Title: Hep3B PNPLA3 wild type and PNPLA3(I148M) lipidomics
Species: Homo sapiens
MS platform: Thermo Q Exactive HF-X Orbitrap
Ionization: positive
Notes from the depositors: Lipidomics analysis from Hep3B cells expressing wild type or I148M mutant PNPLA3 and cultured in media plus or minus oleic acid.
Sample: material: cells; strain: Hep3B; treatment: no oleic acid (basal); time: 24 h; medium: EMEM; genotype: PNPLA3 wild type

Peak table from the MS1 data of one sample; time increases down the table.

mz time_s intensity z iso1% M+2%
661.5290 643 2.5e6 - - -
563.5034 643 2.2e6 - - -
836.5438 643 1.7e6 - - -
1548.1192 643 1.6e6 - - -
1409.1045 644 5.2e6 1 66 -
799.9198 644 3.9e6 - - -
813.3000 644 3.7e6 - - -
1562.1121 644 2.6e6 1 76 -
1537.1033 644 1.9e6 - - -
814.3186 644 1.9e6 - - -
729.6589 644 1.8e6 - - -
850.6047 644 1.8e6 1 75 -
201.6437 644 1.4e6 - - -
688.4919 644 1.2e6 - - -
496.4192 644 1.2e6 - - -
201.8895 644 1.1e6 - - -
201.8942 644 9.9e5 - - -
665.6546 644 4.9e6 1 58 -
844.5254 644 4.1e6 1 54 -
908.6152 644 2.5e6 1 77 -
818.5894 644 2.1e6 - - -
1550.1185 644 1.9e6 1 44 -
800.9091 644 1.8e6 - - -
1588.1292 644 1.6e6 1 100 76
745.6556 644 1.6e6 - - -
201.6384 644 1.5e6 - - -
806.6382 645 3.8e6 - - -
1639.1496 646 2.5e6 - - -
835.5936 647 4.8e6 - - -
701.0823 647 4.2e6 - - -
712.0554 647 4.1e6 - - -
702.0748 647 2.1e6 - - -
1411.1115 647 1.9e6 - - -
1444.1778 647 1.8e6 - - -
750.5744 647 1.5e6 - - -
856.5731 647 1.4e6 - - -
1476.0963 647 1.0e6 - - -
854.5654 648 4.5e6 - - -
798.5286 648 3.0e6 1 47 -
1462.0833 648 2.9e6 1 79 -
214.3616 648 2.8e6 - - -
712.5452 648 2.7e6 - - -
706.6725 648 2.5e6 - - -
1436.0628 648 1.3e6 - - -
737.6392 649 4.8e6 - - -
858.5990 649 4.1e6 1 69 -
1424.0644 649 1.6e6 1 77 -
729.4850 649 1.3e6 - - -
1450.0842 649 1.2e6 1 120 -
705.5265 649 1.1e6 - - -
760.6283 650 4.0e6 1 56 -
1486.0794 650 1.6e6 - - -
744.4955 651 5.9e6 1 38 -
1538.1150 652 7.4e6 1 104 -
1488.0988 652 3.6e6 1 95 -
722.5525 652 3.5e6 - - -
713.0710 652 2.1e6 - - -
855.5700 652 1.8e6 - - -
1570.0828 653 2.7e6 1 102 64
786.5002 654 5.5e6 1 38 -
770.5077 654 3.4e6 - - -
1596.0977 654 2.2e6 1 77 -
1546.0821 654 2.0e6 - - -
820.5860 656 4.6e6 1 51 -
520.5088 656 4.4e6 - - -
601.5186 656 3.3e6 - - -
878.5734 656 3.0e6 - - -
1554.0527 657 7.3e6 1 89 53
214.3633 659 4.7e6 - - -
1464.9930 659 1.5e6 - - -
739.3995 659 4.4e6 - - -
727.7819 659 4.2e6 - - -
664.4913 659 3.5e6 - - -
1476.0933 659 2.3e6 - - -
904.5894 660 3.0e6 - - -
1580.0668 660 2.9e6 1 92 -
649.5189 661 7.4e6 1 50 -
732.4541 661 6.5e6 - - -
732.6969 661 4.5e6 - - -
732.3893 661 3.2e6 - - -
732.6737 662 4.5e6 - - -
1549.1020 662 4.4e6 - - -
1570.0973 663 2.9e6 - - -
1546.0848 663 1.8e6 - - -
1572.1010 664 5.6e6 1 96 47
911.5650 664 5.5e6 1 47 -
1526.1033 664 2.9e6 - - -
302.7910 664 1.9e6 - - -
796.5847 665 4.6e6 1 50 -
884.6147 665 4.3e6 - - -
1643.1091 665 3.6e6 - - -
678.5434 665 3.2e6 - - -
1645.1211 665 2.7e6 - - -
1693.1218 665 2.4e6 - - -
1550.1077 665 1.9e6 - - -
812.5455 665 1.8e6 - - -
786.5794 665 6.4e6 - - -
758.6496 665 5.4e6 - - -
758.6320 665 3.3e6 - - -
1489.1011 665 3.2e6 - - -
786.5278 665 2.8e6 - - -
790.0222 665 2.0e6 - - -
805.5542 667 4.6e6 - - -
776.2080 667 4.3e6 - - -
777.2017 667 2.0e6 - - -
789.0096 668 3.9e6 - - -
783.6396 668 3.9e6 - - -
778.5370 668 3.3e6 1 71 -
1619.1092 668 2.8e6 - - -
782.4353 668 2.7e6 - - -
214.3596 669 4.1e6 - - -
770.5073 669 1.6e6 - - -
1590.1465 670 5.8e6 1 110 -
1596.1114 670 2.1e6 - - -
1536.0958 670 1.8e6 - - -
1380.0044 671 2.1e6 - - -
792.5879 671 1.7e6 - - -
766.5711 671 1.6e6 - - -
1448.0676 672 5.5e6 1 94 53
1430.0197 672 3.3e6 - - -
863.5627 673 6.0e6 1 50 -
1592.1529 673 3.5e6 - - -
1595.1105 673 2.4e6 - - -
732.4098 673 2.1e6 - - -
830.5680 674 3.2e6 1 40 -
862.5586 674 2.7e6 - - -
1568.0834 674 2.3e6 1 155 -
1431.0241 675 3.1e6 1 77 -
821.5882 675 1.6e6 - - -
1553.0629 676 2.5e6 - - -
1476.0874 677 2.3e6 - - -
506.4926 677 2.3e6 - - -
1604.0810 677 2.1e6 - - -
1616.1625 677 1.7e6 1 96 -
734.6659 678 3.3e6 - - -
746.4471 678 3.1e6 - - -
214.3659 678 1.6e6 - - -
1548.0995 679 6.4e6 1 102 -
842.5694 679 4.2e6 1 56 -
524.5034 679 1.9e6 - - -
1502.0379 679 2.7e6 1 88 -
1478.1142 679 1.5e6 - - -
576.5068 680 4.0e6 - - -
1602.0723 680 2.4e6 1 124 -
779.5413 680 1.3e6 - - -
551.5030 682 6.4e6 1 40 -
788.5184 682 2.6e6 - - -
1574.1119 683 1.9e6 - - -
341.3046 684 2.8e6 - - -
1619.1077 684 2.1e6 - - -
1791.1478 685 6.6e6 1 108 78
909.5448 685 3.9e6 1 54 -
628.5685 685 1.2e6 - - -
1671.1399 685 2.8e6 - - -
1774.1244 685 2.5e6 - - -
760.3725 685 2.0e6 - - -
772.7782 685 1.6e6 - - -
759.6537 686 3.7e6 - - -
758.4646 686 2.9e6 - - -
1620.1108 686 1.7e6 - - -
1575.1174 686 1.2e6 - - -
750.5353 687 3.0e6 - - -
1528.0527 687 2.3e6 - - -
789.5194 687 1.5e6 - - -
1605.0873 687 1.1e6 - - -
1519.1411 688 3.5e6 - - -
1515.0644 688 2.1e6 - - -
1672.1440 688 1.7e6 - - -
1680.1142 688 1.6e6 1 70 -
913.5798 689 3.1e6 1 70 -
1550.1134 690 5.2e6 1 104 62
1558.0858 690 2.1e6 1 87 -
850.5592 690 1.4e6 - - -
757.5566 691 1.4e6 - - -
1570.1714 691 1.1e6 - - -
796.5243 692 1.8e6 - - -
1546.0897 692 1.4e6 - - -
652.5377 692 1.3e6 - - -
702.5357 692 1.0e6 - - -
1576.1286 692 9.5e5 - - -
1421.0131 692 9.3e5 - - -
1535.0966 692 8.8e5 - - -
752.5030 693 4.4e6 - - -
764.7094 693 3.9e6 - - -
1568.1577 693 2.7e6 - - -
1448.0671 693 2.3e6 1 88 36
1509.0759 693 2.2e6 1 55 -
765.7268 693 2.0e6 - - -
753.4907 693 1.9e6 - - -
792.0589 693 9.5e5 - - -
723.5100 693 4.8e6 1 53 -
1432.0357 693 3.6e6 1 83 31
738.5046 693 3.6e6 1 48 -
719.5957 693 3.0e6 - - -
1501.1023 694 6.7e6 1 44 15
754.4783 694 8.7e5 - - -
1458.0536 695 4.1e6 1 81 34
1528.0420 695 2.6e6 1 123 -
881.5951 695 2.3e6 - - -
584.4727 695 8.9e5 - - -
702.5898 695 8.9e5 - - -
702.6518 695 8.3e5 - - -
738.3819 696 1.2e6 - - -
816.5902 696 1.1e6 1 78 -
797.5284 696 1.1e6 - - -
636.4958 696 1.1e6 - - -
1522.0865 696 1.0e6 - - -
282.2788 697 1.8e6 - - -
790.5757 697 1.4e6 1 66 -
779.1924 697 8.7e5 - - -
665.5975 697 7.7e5 - - -
274.2738 697 7.5e5 - - -
668.6167 697 7.3e5 - - -
1624.0786 698 2.9e6 1 127 51
1570.1021 698 2.3e6 1 90 59
835.5295 698 2.3e6 - - -
1578.0703 698 2.0e6 1 70 -
564.5343 698 1.7e6 - - -
736.6588 698 1.4e6 - - -
758.4650 698 1.4e6 - - -
828.6230 698 1.2e6 - - -
1505.0570 698 1.2e6 - - -
683.6084 698 1.2e6 - - -
1597.1225 698 1.1e6 - - -
819.3542 698 9.6e5 - - -
850.4907 698 8.6e5 - - -
1554.0713 699 6.9e6 1 95 40
802.6068 699 1.6e6 1 60 -
748.4882 699 1.2e6 - - -
665.6550 699 1.1e6 - - -
522.5974 699 1.0e6 - - -
805.8173 699 9.3e5 - - -
749.5778 699 8.2e5 - - -
1484.0661 699 5.2e6 1 62 43
1574.0687 699 1.4e6 1 85 -
726.7948 699 1.1e6 - - -
834.5272 700 4.7e6 - - -
846.6000 700 3.5e6 1 50 -
765.5241 700 2.3e6 - - -
864.5691 700 1.3e6 - - -
1580.0843 701 2.0e6 1 65 -
728.5228 702 4.5e6 1 40 -
1495.1440 702 2.6e6 - - -
752.5003 702 2.0e6 - - -
1528.1275 702 1.3e6 - - -
1650.0938 702 1.2e6 1 101 -
1463.0848 702 1.1e6 - - -
1488.0946 702 8.9e5 - - -
653.5497 703 3.2e6 1 43 -
1478.1158 703 2.2e6 1 71 -
860.5406 703 1.5e6 - - -
628.4989 703 6.3e5 - - -
512.4149 703 6.0e5 - - -
774.5430 704 4.6e6 1 45 -
759.6954 704 2.7e6 1 46 -
791.5698 704 1.7e6 - - -
714.9345 704 1.2e6 - - -
644.4938 704 8.2e5 - - -
1511.1757 705 4.4e6 1 91 60
1496.1478 705 1.9e6 - - -
1591.1620 705 1.3e6 - - -
1559.1019 705 6.7e5 - - -
804.5526 706 4.9e6 1 57 -
753.5489 706 4.4e6 - - -
816.5748 706 3.0e6 1 47 -
1473.1606 706 2.4e6 1 87 -
1485.1605 706 2.3e6 1 101 47
1565.1444 706 2.2e6 1 85 -
797.6517 706 1.7e6 - - -
751.6003 706 1.9e6 - - -
753.2311 706 1.2e6 - - -
799.5485 706 1.2e6 - - -
1466.1128 706 1.1e6 - - -
540.4468 706 9.1e5 - - -
1506.2220 707 6.7e6 1 96 34
836.6054 707 5.0e6 - - -
1504.1313 707 2.9e6 - - -
892.5899 707 2.8e6 1 60 -
753.9907 707 1.3e6 - - -
1499.1752 708 7.0e6 1 92 -
313.2733 708 2.6e6 - - -
615.5342 708 2.3e6 - - -
690.5418 708 1.7e6 - - -
1561.1847 709 2.0e6 - - -
886.6312 709 1.2e6 - - -
1528.1284 709 8.9e5 - - -
1568.1624 710 4.2e6 1 98 -
1505.1327 710 2.3e6 - - -
826.5585 710 2.1e6 1 35 -
1592.1611 710 2.1e6 1 87 -
342.3082 710 1.5e6 - - -
784.9911 710 1.2e6 - - -
1467.1188 710 1.2e6 - - -
227.0701 710 1.1e6 - - -
1622.1376 710 1.0e6 - - -
1555.1505 711 2.2e6 - - -
848.6173 711 1.1e6 - - -
691.5098 711 1.1e6 - - -
750.5807 712 2.3e6 - - -
863.5629 712 1.6e6 - - -
819.6093 712 1.3e6 - - -
746.9422 712 1.0e6 - - -
794.5942 713 4.4e6 - - -
1562.1967 713 1.3e6 - - -
742.5733 713 1.1e6 - - -
823.5458 713 8.7e5 - - -
880.5893 713 4.8e6 1 49 -
820.6083 713 4.6e6 - - -
1052.7082 713 4.3e6 1 53 -
1492.1297 713 3.2e6 1 120 51
1570.1680 713 1.7e6 - - -
1556.1634 714 3.5e6 1 82 41
777.5637 714 2.9e6 1 34 -
743.6038 714 1.8e6 1 61 -
864.5663 714 1.2e6 - - -
784.6500 715 5.6e6 - - -
746.6479 715 5.2e6 - - -
830.5667 715 3.4e6 1 41 -
752.5663 715 3.3e6 - - -
740.6453 715 3.1e6 - - -
791.0447 715 2.9e6 - - -
367.3205 715 2.7e6 - - -
778.2029 715 2.7e6 - - -
1554.1461 715 2.5e6 - - -
340.2926 715 1.8e6 - - -
741.6357 715 1.7e6 - - -
710.5591 715 1.6e6 - - -
779.1932 715 1.4e6 - - -
792.0596 715 1.3e6 - - -
617.5501 715 8.2e5 - - -
341.3047 716 5.0e6 - - -
570.5472 716 1.8e6 - - -
1595.1804 716 1.6e6 - - -
817.3847 716 9.5e5 - - -
795.5957 717 2.8e6 - - -
339.2890 718 6.2e6 - - -
821.6102 718 2.1e6 - - -
818.6050 718 2.1e6 - - -
766.3452 718 8.8e5 - - -
601.5192 719 6.4e6 1 37 -
1519.1473 719 3.1e6 1 90 55
1488.0998 719 2.5e6 1 87 63
1527.1159 719 2.1e6 - - -
765.5231 719 7.9e5 - - -
1512.0974 719 4.4e6 1 99 88
563.5030 719 2.5e6 1 43 -
1574.1122 719 1.2e6 1 100 -
1559.0872 719 1.1e6 1 99 -
1576.1292 720 2.9e6 1 68 43
818.5677 720 2.7e6 - - -
1655.1089 720 1.8e6 1 126 88
1470.0518 720 1.5e6 - - -
1517.1252 720 8.1e5 - - -
748.5358 720 7.7e5 - - -
773.7935 720 7.0e5 - - -
1532.0656 721 6.1e6 1 99 99
813.6098 721 5.0e6 - - -
1550.1158 721 4.6e6 1 84 62
1508.0690 721 3.0e6 1 137 64
1538.1099 721 2.4e6 1 91 78
760.3721 721 1.5e6 - - -
911.5624 721 1.4e6 1 61 -
1472.0639 721 1.3e6 - - -
685.2032 721 1.0e6 - - -
803.8978 721 9.0e5 - - -
761.3658 721 8.3e5 - - -
726.5036 721 7.5e5 - - -
313.2734 721 6.1e5 - - -
930.6053 722 5.4e6 1 58 -
913.5791 722 1.4e6 - - -
1524.1011 722 1.3e6 1 83 -
1496.0694 722 1.2e6 - - -
1558.0821 722 1.1e6 - - -
790.6066 722 8.5e5 - - -
571.4605 722 6.8e5 - - -
703.5418 722 6.5e5 - - -
653.5497 723 3.5e6 1 59 -
819.5713 723 1.5e6 - - -
674.5100 723 7.1e5 - - -
311.2576 723 5.6e5 - - -
627.5341 724 5.0e6 - - -
1536.0950 724 2.4e6 1 63 -
684.2026 724 1.1e6 - - -
804.4909 724 6.3e5 - - -
1497.0723 725 1.4e6 1 106 69
582.5096 725 1.1e6 - - -
791.5388 725 1.0e6 - - -
651.5350 725 9.4e5 - - -
1476.0969 725 7.5e5 - - -
762.5639 726 1.1e6 1 76 -
1547.0860 726 6.3e5 1 90 -
589.5188 726 2.8e6 1 51 -
655.5621 726 7.8e5 - - -
724.5277 727 7.1e6 1 44 13
716.5568 727 1.8e6 1 59 -
752.5202 727 1.2e6 - - -
1502.1099 727 8.3e5 1 66 -
1520.0678 727 8.1e5 1 64 -
1528.1228 727 7.3e5 - - -
823.6035 728 6.6e6 1 30 -
